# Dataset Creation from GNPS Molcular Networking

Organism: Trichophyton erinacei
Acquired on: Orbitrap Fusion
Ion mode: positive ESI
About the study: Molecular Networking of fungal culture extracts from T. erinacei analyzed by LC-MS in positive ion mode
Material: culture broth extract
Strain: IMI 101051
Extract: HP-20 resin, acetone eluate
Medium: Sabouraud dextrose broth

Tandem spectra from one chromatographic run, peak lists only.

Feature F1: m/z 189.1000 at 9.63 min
strong (>30%): 120.0891 144.0641
medium (5-30%): 148.0691 161.0881 172.0511
weak (<5%): 91.0291 145.0930

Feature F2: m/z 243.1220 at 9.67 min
strong (>30%): 146.1110 174.0891
medium (5-30%): 147.1061 158.0580 175.0820 227.1491
weak (<5%): 198.2131 215.1510 216.0410 226.0810

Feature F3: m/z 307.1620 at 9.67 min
strong (>30%): 114.1081 261.1481 289.1461
medium (5-30%): 208.1881 242.9911 262.2411 290.0701
weak (<5%): 115.1150 166.1181 271.1010

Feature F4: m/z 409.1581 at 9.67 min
strong (>30%): 344.1681 391.1880
medium (5-30%): 261.1940 263.1090 265.0580 343.1490 345.2141 362.2020 363.0921 364.1311 366.2050 373.0630 379.1271 380.1340 381.1281 382.1860 390.1131 392.1340
weak (<5%): 244.9821 250.0920 277.0311 277.9271 292.1300 295.1241 297.0661 310.2360 311.1391 320.1030 322.0351 326.0810 347.9731 350.0670 352.0980 361.0980 372.2160 378.0930

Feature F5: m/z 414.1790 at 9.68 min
strong (>30%): 244.0921 339.1651
medium (5-30%): 169.0671 244.9871 268.1071 301.1761 311.1400 340.1010 396.1971
weak (<5%): 141.1760 171.0090 312.2811

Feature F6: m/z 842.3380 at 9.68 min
strong (>30%): 599.2690 767.2510 805.3871 807.3890 823.3411 824.3141 825.2391
medium (5-30%): 414.2031 534.3301 600.2420 626.0601 630.5811 653.2921 655.2780 669.1641 673.2930 699.7701 709.7841 711.2670 712.4230 713.2980 727.2910 728.1791 753.1340 766.2050 768.2441 775.3680 776.4011 777.2411 778.2971 797.1470 798.3070 813.2180 814.2241 815.4301 827.2050

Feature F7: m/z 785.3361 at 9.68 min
strong (>30%): 615.2441 757.2761 758.2980 767.2551 768.3260
medium (5-30%): 339.1681 357.0161 445.1100 450.2401 458.2140 484.1331 486.3271 487.1820 569.1251 597.2090 616.2441 620.2880 638.2681 655.0840 656.2550 672.2560 673.3050 710.3391 711.2001 728.2370 739.3290 749.3751 756.6180 759.2451
weak (<5%): 356.1950 501.9600 541.3680 549.1940 565.9680 654.2111 740.1611

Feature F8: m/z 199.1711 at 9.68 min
strong (>30%): 86.0641
medium (5-30%): 136.1281 143.0901 153.1641 154.1271 171.1241 172.0810 181.1031
weak (<5%): 67.9291 128.0930 136.9871

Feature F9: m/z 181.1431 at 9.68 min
strong (>30%): 153.1431
medium (5-30%): 70.1021 113.1131 136.1201 154.1091
weak (<5%): 68.0141 114.1021

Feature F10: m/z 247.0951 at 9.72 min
strong (>30%): 166.9651 219.0831
medium (5-30%): 167.9381 195.0661 220.1091
weak (<5%): 185.1001 192.1310 213.1331 221.0401 230.1611

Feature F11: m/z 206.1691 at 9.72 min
strong (>30%): 163.1900 191.0020 202.1210
medium (5-30%): 146.1180 161.9220 167.0841 176.1070 177.0050 179.1090 180.1830 187.9280 188.8660 192.1690

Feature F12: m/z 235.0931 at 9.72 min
strong (>30%): 207.0841
medium (5-30%): 206.0491 208.0711 228.9910
weak (<5%): 209.2481 219.1341 230.0790 231.0751

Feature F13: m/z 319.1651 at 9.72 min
strong (>30%): 164.0681 194.0911 291.2151
medium (5-30%): 153.0470 166.1211 181.1640 195.1041 209.1091 221.1871 222.1231 223.0581 235.0710 251.1661 263.1290 292.1490
weak (<5%): 109.0831 124.9701 165.1231 167.0501 192.0831 193.1051 210.2211 225.0691 236.0151 249.0850 273.1040 301.1910

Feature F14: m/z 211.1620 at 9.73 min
strong (>30%): 183.1321
medium (5-30%): 70.0341 138.0641 155.1031 184.1640 194.1591
weak (<5%): 69.1011 87.0540 166.0590 167.1101

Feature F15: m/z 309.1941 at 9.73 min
strong (>30%): 165.1400 212.1230 253.1171 281.1551
medium (5-30%): 166.0901 213.1370 233.2011 240.1020 282.1391
weak (<5%): 191.1561 234.1761 235.1621 254.1351 263.1180

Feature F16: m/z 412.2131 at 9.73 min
strong (>30%): 384.2761
medium (5-30%): 299.1591 367.2501 385.2031 394.2731
weak (<5%): 271.1121 310.0820 341.1461 383.6530

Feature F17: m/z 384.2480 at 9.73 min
strong (>30%): 299.1711 310.2250 367.2090
medium (5-30%): 188.1841 239.1711 271.1541 311.1131 339.2220 366.3091 368.1810
weak (<5%): 197.0941 211.1741 240.1331 254.0911 272.1490 300.0310 341.1971

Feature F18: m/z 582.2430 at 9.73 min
strong (>30%): 546.0730 563.2070 564.1371 565.1531
medium (5-30%): 304.0440 335.8491 394.1951 404.2010 408.7681 411.3101 428.4271 453.3461 466.1630 467.1011 468.3560 483.2400 484.9021 493.1761 493.9570 507.2230 510.5321 512.1120 515.2471 516.1851 519.0360 521.0391 535.1821 537.2081 538.0630 539.0300 545.1890 547.2921 553.1921 554.2030 555.0831 573.7010

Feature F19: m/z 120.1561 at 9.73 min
strong (>30%): 93.0751 103.1390
medium (5-30%): 90.9250 94.0290 105.1231

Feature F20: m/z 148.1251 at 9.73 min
strong (>30%): 94.0481 120.1351 131.0510 133.1781
medium (5-30%): 95.1020 105.0300 121.0740 131.8701 133.9731
weak (<5%): 92.8700 103.0740

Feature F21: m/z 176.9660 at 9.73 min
strong (>30%): 151.0320 163.1741
medium (5-30%): 152.0650 165.1120

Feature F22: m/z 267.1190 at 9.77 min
strong (>30%): 249.1141
medium (5-30%): 221.1020 250.0771 251.0690
weak (<5%): 222.1341 232.0881 238.1391 248.2301

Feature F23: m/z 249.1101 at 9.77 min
strong (>30%): 220.1021 221.1311 222.0801 231.1030
medium (5-30%): 204.0901 206.0791 207.0871 219.0971 232.1051 233.0751 234.0851 235.0581 247.0911
weak (<5%): 154.1581 167.1081 222.9030 245.1271

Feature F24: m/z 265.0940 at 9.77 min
strong (>30%): 237.1391 249.0340 250.0690
medium (5-30%): 206.1921 209.1580 220.0271 221.1161 222.0711 235.0620 236.0900 238.1181 247.0800 248.0431 251.1091
weak (<5%): 108.0150 158.0971 183.0721 206.9841 219.0691 223.1681 233.9160

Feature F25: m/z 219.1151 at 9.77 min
strong (>30%): 215.0451 216.0851
medium (5-30%): 213.1070 214.0471 217.0020
weak (<5%): 177.9930 191.0371 192.0580 193.0380

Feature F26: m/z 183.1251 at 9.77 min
strong (>30%): 138.1271 155.1691
medium (5-30%): 70.0490 127.0961 156.1051
weak (<5%): 139.1540

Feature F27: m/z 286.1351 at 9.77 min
strong (>30%): 116.0491 171.0871 173.0811
medium (5-30%): 143.0770 171.9961 189.0371 268.0710
weak (<5%): 174.0740 211.1900

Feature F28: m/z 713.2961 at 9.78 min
strong (>30%): 599.2161 624.3030 647.2531 677.1541 685.2790 694.3441 695.1771 696.2310 703.9971
medium (5-30%): 286.1520 331.2080 339.1110 387.2550 471.2650 478.1641 491.1460 513.1050 523.0900 546.7441 582.1241 583.2100 598.5041 600.3980 613.2281 614.2200 616.0941 630.2750 639.1210 667.0931 670.1130 676.3470 678.2800 684.0441 690.0931 697.3220 704.8630

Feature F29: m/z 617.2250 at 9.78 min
strong (>30%): 589.2111 590.2601 599.1901
medium (5-30%): 290.1311 391.1701 395.0851 447.1790 452.2381 453.5101 488.0970 504.1570 519.2200 542.3130 571.2300 572.1970 600.2861
weak (<5%): 187.9031 336.1760 346.9340 348.9190 430.2891 448.0340 470.1390 497.0380 498.2300 505.0720 517.2170 521.2980 545.1890 546.4280 547.0640 559.2471 583.2151 587.7390 591.3030 609.2080

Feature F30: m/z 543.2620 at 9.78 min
strong (>30%): 349.1320 455.1901 472.1121 498.1911 499.2531 515.2271 516.1671 524.2200 525.1960 526.2521
medium (5-30%): 173.1280 188.1910 195.0571 239.0760 243.1911 261.0701 284.1260 287.1690 300.0221 305.1350 331.1410 357.0330 367.1331 377.0560 393.1740 402.1291 411.1431 437.1690 456.2451 465.2241 477.2370 486.2590 497.1870 500.2281 507.2521 514.1021

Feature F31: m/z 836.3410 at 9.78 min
strong (>30%): 399.2151 456.1941 666.2840
medium (5-30%): 286.2180 341.1411 385.0730 411.2371 438.1020 449.3950 494.8291 523.2490 551.2781 552.2261 667.2850 693.1591 694.6070 703.1370 716.2030 721.4221 723.3580 739.1120 740.0520 800.1741 817.4050 818.3280 819.2100
weak (<5%): 379.3600 405.7910 420.2160 421.8240 533.2670 589.6030 648.4410 709.3630 774.2000 809.1960

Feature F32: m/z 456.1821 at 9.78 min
strong (>30%): 286.0831 341.1121
medium (5-30%): 170.9861 172.0730 266.1040 284.0220 286.8990 323.2170 342.1161 343.0960 343.7570 399.0930 409.9751 419.1040 428.3320 438.2331 439.1880
weak (<5%): 145.0460 173.1671 227.1160 261.1721 267.1720 283.0420 297.3720 309.0331 357.1480 366.9621 374.3330 400.1730 421.0710 429.1041

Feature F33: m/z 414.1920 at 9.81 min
strong (>30%): 244.1321 339.1550
medium (5-30%): 169.0951 245.0650 268.0630 301.1441 311.2081 340.1450 396.1111
weak (<5%): 141.1071 312.2201

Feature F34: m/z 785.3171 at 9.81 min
strong (>30%): 615.1931 757.2781 767.2800
medium (5-30%): 339.0900 450.2981 458.3091 486.3181 487.1620 569.1981 597.3080 616.2001 620.2141 654.2120 655.1431 656.3571 672.5341 710.2601 740.3260 758.3190 768.2620
weak (<5%): 285.1271 340.2191 360.8981 459.1501 484.1650 509.2721 587.2860 592.2560 621.1340 673.3260 681.9120 683.3561 699.2660 711.2670 742.3481 770.4100

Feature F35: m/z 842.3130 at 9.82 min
strong (>30%): 507.1931 599.1891 600.2660 767.3831 823.1780 824.3140
medium (5-30%): 377.9910 413.1651 414.1330 456.1091 543.5251 573.0660 623.1871 654.4510 655.2610 672.2571 710.5220 746.3630 758.3531 766.2391 768.3110 769.3201 777.2520 778.8060 787.3771 793.4860 802.7790 805.2370 806.2350 807.3921 814.4320 815.2051 825.4111 826.2521 832.2740 832.8850

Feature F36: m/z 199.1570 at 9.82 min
strong (>30%): 136.1051 153.1051 154.1091 171.1661
medium (5-30%): 68.0210 143.0491 155.1711 169.8731 172.1291 181.1571
weak (<5%): 69.0400 85.0611 113.9360 128.0530 128.8791 129.9401 142.0400 156.1061 182.0690 194.9810

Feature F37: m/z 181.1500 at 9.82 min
strong (>30%): 86.0741 153.1131
medium (5-30%): 70.0971 113.1061 136.1040 154.0761
weak (<5%): 67.9580 124.1481 137.0321 164.1501

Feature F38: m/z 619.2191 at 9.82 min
strong (>30%): 583.1100 591.2980 601.2070 602.2080
medium (5-30%): 266.9870 324.9751 365.0720 396.2220 428.8170 447.2220 459.7451 462.9390 479.2161 488.0611 489.1331 504.0800 520.1611 522.2541 537.3651 538.0390 544.2320 550.3000 553.1670 555.0591 562.0130 572.1280 575.2670 576.1110 577.0790 584.0991 587.9380 589.1401 592.3420 595.7541 603.6321 610.0621

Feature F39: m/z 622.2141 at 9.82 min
strong (>30%): 593.4001 603.2421 604.1700
medium (5-30%): 247.0271 264.8701 336.0670 397.0740 398.1870 418.1001 453.9250 457.0070 459.0771 465.4621 475.0881 490.1500 504.4071 506.3020 507.0140 522.3010 523.2081 524.2930 533.1840 534.1351 547.1510 555.1570 566.1221 577.1451 578.5790 585.1921 586.1481 591.4720 594.1090 598.0970 605.2690 613.1511 614.2620

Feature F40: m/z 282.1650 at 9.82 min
strong (>30%): 254.1010
medium (5-30%): 157.0771 211.1061 235.1051 239.1141 247.1561 255.1030 265.0771
weak (<5%): 223.1301 236.0631 237.1121 253.1721 263.0921 264.1010
